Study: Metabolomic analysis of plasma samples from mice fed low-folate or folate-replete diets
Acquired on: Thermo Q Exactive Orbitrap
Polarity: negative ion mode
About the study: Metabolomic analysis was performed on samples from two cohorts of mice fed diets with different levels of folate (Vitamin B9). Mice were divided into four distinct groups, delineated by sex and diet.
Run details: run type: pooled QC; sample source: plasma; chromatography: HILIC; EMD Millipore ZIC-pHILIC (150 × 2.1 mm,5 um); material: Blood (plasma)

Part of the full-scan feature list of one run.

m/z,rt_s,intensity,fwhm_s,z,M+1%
420.171,63,1.5e4,18,-,-
155.035,65,1.6e4,48,-,-
176.896,66,1.6e4,62,-,-
398.863,69,2.3e4,81,-,-
517.854,69,2.0e4,53,-,-
192.103,69,1.6e4,23,-,-
430.837,71,1.6e4,27,-,-
151.052,72,1.6e4,25,-,-
172.062,73,1.9e4,50,-,-
428.839,73,1.9e4,74,-,-
397.866,74,4.1e4,85,-,-
166.062,75,2.4e4,15,-,-
475.843,77,3.1e4,85,-,-
242.104,78,1.8e4,19,-,-
310.903,79,5.5e4,84,-,-
187.098,80,1.7e4,35,-,-
198.078,80,1.6e4,51,-,-
184.110,82,1.5e4,13,-,-
309.102,82,1.5e4,19,-,-
208.935,84,2.2e4,85,-,-
421.009,84,1.5e4,25,-,-
166.062,85,2.5e4,17,-,-
370.870,86,3.2e4,69,-,-
116.072,86,1.9e4,57,-,-
130.096,86,1.7e4,29,-,-
374.855,86,1.5e4,10,-,-
284.025,88,1.6e4,10,-,-
366.015,89,1.2e5,8,-,-
367.014,89,9.2e4,7,-,-
365.017,89,5.1e4,6,-,-
205.833,89,3.6e4,49,-,-
639.273,90,1.1e5,5,-,-
298.083,90,4.6e4,7,-,-
368.012,90,4.0e4,5,-,-
907.538,91,5.6e4,7,-,-
773.540,92,8.5e4,13,-,-
745.508,92,7.3e4,9,-,-
913.585,92,5.2e4,12,-,-
96.287,92,4.7e4,6,-,-
871.542,92,4.6e4,12,-,-
771.524,92,4.2e4,11,-,-
618.481,92,4.0e4,6,-,-
266.226,92,3.9e4,5,-,-
616.466,92,3.1e4,6,-,-
93.019,92,2.1e4,40,-,-
305.177,92,1.9e4,11,-,-
909.556,94,1.3e5,14,1,54
473.284,94,1.0e5,11,1,35
881.525,94,9.1e4,13,1,50
98.396,94,7.3e4,12,-,-
626.274,94,5.4e4,12,-,-
561.491,94,5.0e4,11,-,-
98.508,94,3.8e4,12,-,-
94.984,94,2.9e4,8,-,-
855.509,94,2.1e4,6,-,-
484.306,95,1.2e5,11,-,-
738.512,95,1.1e5,12,-,-
98.510,95,1.1e5,12,-,-
627.503,95,1.0e5,13,-,-
264.210,95,6.5e4,14,-,-
864.544,95,5.4e4,12,-,-
489.279,95,4.8e4,7,-,-
534.303,95,3.9e4,12,-,-
95.283,95,3.9e4,7,-,-
669.076,95,3.3e4,7,-,-
899.571,95,3.3e4,6,-,-
94.984,95,3.0e4,26,-,-
429.375,96,1.4e5,14,1,35
555.445,96,1.3e5,12,1,40
746.518,96,1.0e5,13,1,70
764.529,96,8.6e4,13,-,-
284.260,96,8.2e4,14,-,-
911.569,96,7.3e4,14,-,-
740.527,96,6.9e4,13,1,66
781.563,96,6.6e4,9,-,-
91.178,96,6.5e4,8,-,-
279.735,96,6.4e4,13,-,-
337.312,96,6.0e4,16,-,-
529.427,96,5.7e4,9,-,-
736.524,96,5.5e4,13,1,50
434.310,96,5.3e4,7,-,-
328.156,96,4.6e4,43,-,-
166.041,96,3.7e4,9,-,-
574.455,96,3.7e4,7,-,-
898.621,96,3.2e4,5,-,-
778.544,96,3.1e4,9,-,-
774.548,97,8.0e4,19,1,56
780.561,97,7.7e4,17,-,-
750.551,97,6.9e4,17,1,64
714.512,97,6.1e4,14,1,41
804.557,97,5.4e4,9,-,-
499.380,97,5.0e4,10,-,-
282.281,97,4.9e4,10,-,-
421.228,97,4.1e4,10,-,-
754.546,97,4.1e4,9,-,-
776.564,97,4.0e4,17,-,-
533.459,97,3.8e4,12,-,-
125.900,98,1.3e5,14,-,-
312.291,98,1.3e5,13,-,-
91.066,98,1.1e5,16,-,-
723.498,98,1.0e5,17,1,58
96.288,98,8.8e4,13,-,-
501.396,98,8.1e4,9,-,-
127.898,98,7.3e4,16,-,-
782.573,98,7.0e4,8,-,-
722.518,98,6.5e4,13,-,-
96.735,98,6.3e4,10,-,-
93.732,98,6.0e4,15,-,-
449.365,98,5.4e4,16,-,-
854.599,98,5.3e4,6,-,-
575.470,98,5.2e4,13,-,-
788.527,98,5.0e4,11,-,-
250.195,98,4.9e4,17,-,-
891.564,98,4.6e4,9,-,-
828.581,98,4.6e4,15,-,-
577.486,98,4.1e4,9,-,-
477.396,98,3.7e4,8,-,-
447.065,98,3.6e4,8,-,-
503.412,98,3.4e4,7,-,-
91.289,98,3.4e4,22,-,-
856.577,98,3.1e4,7,-,-
96.511,98,2.6e4,7,-,-
94.069,99,1.4e5,21,-,-
93.621,99,1.3e5,14,-,-
742.543,99,1.2e5,15,-,-
794.560,99,1.1e5,21,-,-
721.483,99,1.1e5,15,1,72
726.517,99,1.0e5,21,1,49
381.204,99,9.1e4,41,-,-
695.470,99,8.9e4,14,1,41
445.334,99,8.7e4,15,-,-
473.365,99,8.6e4,13,-,-
790.544,99,8.5e4,15,-,-
355.265,99,8.4e4,15,-,-
169.834,99,8.1e4,21,-,-
90.952,99,8.1e4,16,-,-
792.545,99,7.9e4,16,-,-
298.158,99,7.5e4,6,-,-
93.845,99,6.9e4,17,-,-
94.180,99,6.8e4,14,-,-
167.837,99,6.7e4,14,-,-
300.264,99,6.5e4,14,-,-
310.130,99,6.0e4,19,-,-
270.253,99,5.6e4,15,-,-
96.399,99,5.5e4,12,-,-
739.516,99,5.2e4,10,-,-
812.550,99,4.9e4,8,-,-
471.349,99,3.9e4,8,-,-
281.376,99,3.9e4,5,-,-
834.590,99,3.5e4,8,-,-
329.192,99,3.1e4,9,-,-
93.956,99,3.0e4,10,-,-
311.296,101,1.3e5,14,1,32
295.265,101,1.0e5,15,-,-
832.576,101,9.6e4,22,1,56
784.591,101,9.4e4,13,-,-
507.274,101,7.3e4,12,-,-
91.178,101,7.2e4,17,-,-
447.349,101,6.3e4,17,-,-
136.863,101,5.4e4,30,-,-
287.231,101,4.4e4,12,-,-
286.223,101,3.9e4,14,-,-
571.168,101,3.9e4,13,-,-
171.832,101,3.7e4,22,-,-
259.200,101,3.3e4,8,-,-
265.218,102,8.3e4,15,-,-
719.469,102,5.7e4,16,-,-
357.281,102,5.3e4,15,-,-
808.591,102,4.6e4,13,-,-
871.661,102,4.5e4,17,-,-
419.318,102,4.2e4,14,-,-
573.455,102,3.6e4,12,-,-
313.079,103,1.2e5,12,-,-
725.515,103,9.9e4,21,-,-
297.281,103,9.0e4,10,-,-
367.287,103,6.8e4,16,-,-
106.041,103,6.5e4,16,-,-
788.551,103,5.8e4,21,-,-
388.157,103,5.8e4,16,-,-
638.405,103,5.6e4,16,-,-
816.581,103,5.2e4,19,-,-
386.183,103,4.7e4,29,-,-
795.564,103,4.6e4,23,-,-
254.250,103,4.5e4,13,-,-
167.054,103,4.2e4,10,-,-
224.179,103,4.0e4,12,-,-
840.583,103,3.9e4,12,-,-
145.051,103,3.5e4,10,-,-
236.179,103,2.9e4,8,-,-
373.046,104,1.4e5,13,-,-
249.186,104,1.3e5,13,-,-
700.505,104,1.1e5,19,-,-
577.377,104,1.0e5,20,1,40
291.627,104,8.9e4,8,-,-
222.163,104,8.2e4,17,-,-
272.232,104,7.8e4,13,-,-
319.229,104,7.7e4,10,-,-
143.916,104,7.2e4,117,-,-
443.318,104,5.7e4,19,-,-
463.344,104,5.3e4,13,-,-
785.594,104,5.0e4,10,-,-
339.255,104,4.5e4,15,-,-
96.847,104,3.6e4,13,-,-
205.160,105,1.3e5,21,-,-
275.202,105,1.1e5,9,-,-
278.249,105,9.9e4,23,-,-
673.485,105,7.7e4,17,-,-
239.202,105,7.6e4,12,-,-
256.231,105,7.0e4,15,-,-
850.613,105,6.9e4,15,-,-
279.111,105,6.5e4,13,-,-
417.302,105,6.2e4,16,-,-
860.609,105,5.9e4,12,-,-
281.125,105,5.7e4,14,-,-
196.985,105,5.5e4,7,-,-
94.180,105,5.3e4,13,-,-
241.057,105,5.2e4,12,-,-
419.258,105,5.2e4,32,-,-
371.067,105,4.9e4,28,-,-
219.182,105,4.8e4,9,-,-
70.314,105,4.7e4,13,-,-
778.581,105,4.4e4,15,-,-
127.040,105,4.3e4,102,-,-
116.935,106,1.0e5,418,-,-
109.041,106,9.5e4,14,-,-
209.155,106,9.3e4,10,-,-
761.551,106,7.8e4,16,-,-
293.213,106,7.5e4,14,-,-
873.677,106,7.5e4,13,-,-
610.376,106,6.8e4,19,-,-
458.240,106,5.1e4,22,-,-
291.037,106,5.0e4,6,-,-
749.516,106,4.0e4,14,-,-
461.328,106,3.5e4,10,-,-
481.237,108,1.3e5,22,-,-
213.186,108,1.2e5,14,-,-
342.229,108,1.1e5,12,-,-
522.357,108,1.0e5,21,-,-
329.171,108,8.7e4,15,-,-
501.283,108,7.9e4,20,-,-
240.060,108,7.5e4,15,-,-
267.197,108,7.0e4,10,-,-
98.398,108,6.9e4,7,-,-
255.343,108,6.5e4,14,-,-
155.072,108,5.1e4,51,-,-
254.104,108,4.9e4,38,-,-
241.073,108,4.7e4,13,-,-
201.077,108,3.9e4,32,-,-
463.284,109,1.3e5,23,-,-
385.224,109,1.2e5,12,-,-
224.028,109,7.7e4,17,-,-
520.342,109,7.4e4,22,-,-
235.122,109,7.3e4,18,-,-
170.083,109,6.3e4,16,-,-
566.328,109,5.9e4,16,-,-
492.310,109,5.7e4,18,-,-
296.260,109,5.7e4,16,-,-
550.317,109,4.4e4,21,-,-
612.392,109,4.2e4,17,-,-
469.366,109,4.2e4,12,-,-
207.140,109,4.0e4,27,-,-
195.139,110,1.2e5,10,-,-
223.134,110,1.1e5,10,-,-
315.255,110,1.0e5,14,-,-
285.208,110,9.3e4,14,-,-
342.136,110,6.2e4,40,-,-
180.020,110,5.9e4,20,-,-
608.358,110,5.9e4,24,-,-
332.038,110,5.3e4,7,-,-
193.091,111,9.1e4,7,-,-
314.271,111,9.1e4,17,-,-
152.996,111,7.7e4,21,-,-
269.140,111,7.5e4,9,-,-
209.119,111,6.8e4,8,-,-
215.166,111,6.2e4,13,-,-
252.161,111,5.3e4,13,-,-
91.066,111,5.2e4,11,-,-
235.134,111,3.3e4,8,-,-
603.315,111,3.2e4,12,-,-
183.140,112,1.1e5,11,-,-
125.900,112,1.1e5,7,-,-
483.252,112,7.5e4,13,-,-
243.197,112,6.9e4,16,-,-
211.171,112,6.6e4,16,-,-
240.161,112,4.5e4,6,-,-
874.680,112,4.2e4,13,-,-
482.240,112,4.2e4,14,-,-
270.172,112,3.8e4,6,-,-
224.094,112,2.9e4,5,-,-
213.150,113,1.3e5,13,-,-
193.124,113,1.2e5,7,-,-
579.392,113,1.1e5,21,1,38
478.295,113,1.0e5,21,1,43
251.166,113,9.4e4,9,-,-
187.134,113,7.5e4,14,-,-
570.343,113,6.3e4,25,-,-
587.367,113,5.1e4,15,-,-
251.130,113,4.9e4,11,-,-
227.166,113,4.7e4,14,-,-
330.266,113,4.3e4,12,-,-
266.141,113,4.2e4,7,-,-
599.322,113,4.1e4,11,-,-
164.117,113,3.7e4,23,-,-
496.277,113,3.7e4,9,-,-
122.073,113,3.5e4,44,-,-
226.145,114,1.1e5,8,-,-
250.146,114,1.1e5,12,-,-
461.268,114,9.3e4,20,1,41
602.311,114,7.3e4,20,-,-
468.250,114,6.2e4,20,-,-
488.279,114,5.4e4,19,-,-
312.255,114,4.9e4,18,-,-
484.259,114,4.8e4,9,-,-
455.219,114,4.1e4,23,-,-
118.041,114,3.5e4,28,-,-
485.266,114,2.8e4,5,-,-
359.191,116,1.3e5,11,-,-
460.259,116,1.2e5,20,-,-
518.326,116,1.2e5,20,1,36
464.278,116,9.9e4,18,-,-
270.208,116,8.8e4,8,-,-
185.119,116,7.2e4,22,-,-
211.134,116,7.1e4,16,-,-
149.098,116,6.1e4,15,-,-
578.311,116,5.6e4,18,-,-
287.223,116,5.1e4,14,-,-
465.283,116,5.1e4,8,-,-
262.145,116,3.8e4,11,-,-
331.250,116,3.5e4,9,-,-
86.025,116,3.4e4,349,-,-
191.108,116,3.0e4,19,-,-
337.239,116,2.9e4,15,-,-
81.046,116,2.9e4,26,-,-
167.108,117,1.3e5,11,-,-
554.312,117,1.2e5,20,1,35
431.219,117,6.6e4,21,-,-
327.255,117,6.3e4,9,-,-
512.269,117,5.5e4,19,-,-
281.151,117,3.3e4,24,-,-
540.332,117,2.6e4,11,-,-
477.283,118,7.1e4,19,-,-
199.134,118,5.7e4,22,-,-
226.182,118,4.5e4,29,-,-
128.997,118,2.8e4,20,-,-
141.056,118,2.4e4,142,-,-
222.114,119,7.4e4,7,-,-
329.234,119,6.0e4,13,-,-
177.093,119,5.9e4,22,-,-
328.250,119,3.9e4,15,-,-
166.062,119,3.4e4,24,-,-
325.239,119,3.2e4,11,-,-
125.900,120,8.8e4,11,-,-
211.098,120,4.8e4,32,-,-
461.161,120,4.4e4,22,-,-
251.998,120,3.7e4,7,-,-
84.009,120,2.6e4,14,-,-
150.002,120,2.5e4,13,-,-
199.008,122,8.2e4,12,-,-
349.004,122,3.7e4,14,-,-
194.083,122,3.6e4,9,-,-
256.192,122,3.5e4,7,-,-
91.030,122,2.6e4,56,-,-
155.108,123,1.3e5,17,-,-
375.186,123,1.1e5,11,-,-
311.223,123,8.6e4,8,-,-
345.208,123,4.7e4,15,-,-
83.025,123,2.0e4,81,-,-
321.139,124,8.3e4,14,-,-
309.208,124,7.9e4,11,-,-
187.098,124,4.3e4,27,-,-
343.214,124,3.8e4,8,-,-
187.089,124,3.8e4,13,-,-
153.092,124,3.7e4,36,-,-
299.224,124,3.4e4,8,-,-
117.929,124,3.1e4,31,-,-
333.008,125,6.6e4,14,-,-
226.007,125,4.5e4,6,-,-
149.108,125,4.4e4,7,-,-
213.093,125,3.8e4,7,-,-
171.832,125,3.2e4,17,-,-
194.119,125,2.9e4,23,-,-
347.154,125,2.6e4,9,-,-
164.083,125,1.7e4,13,-,-
405.266,126,5.1e4,13,-,-
337.040,126,4.0e4,14,-,-
225.150,126,3.7e4,32,-,-
239.130,126,2.8e4,24,-,-
154.100,126,2.7e4,5,-,-
583.258,127,1.0e5,11,-,-
305.144,127,5.8e4,7,-,-
227.005,127,4.2e4,6,-,-
415.199,127,4.1e4,6,-,-
297.208,127,3.9e4,11,-,-
249.150,129,9.6e4,14,-,-
295.192,129,6.1e4,7,-,-
186.114,129,5.1e4,12,-,-
142.100,129,4.3e4,6,-,-
499.308,129,4.1e4,5,-,-
240.144,129,3.2e4,8,-,-
307.192,129,2.9e4,6,-,-
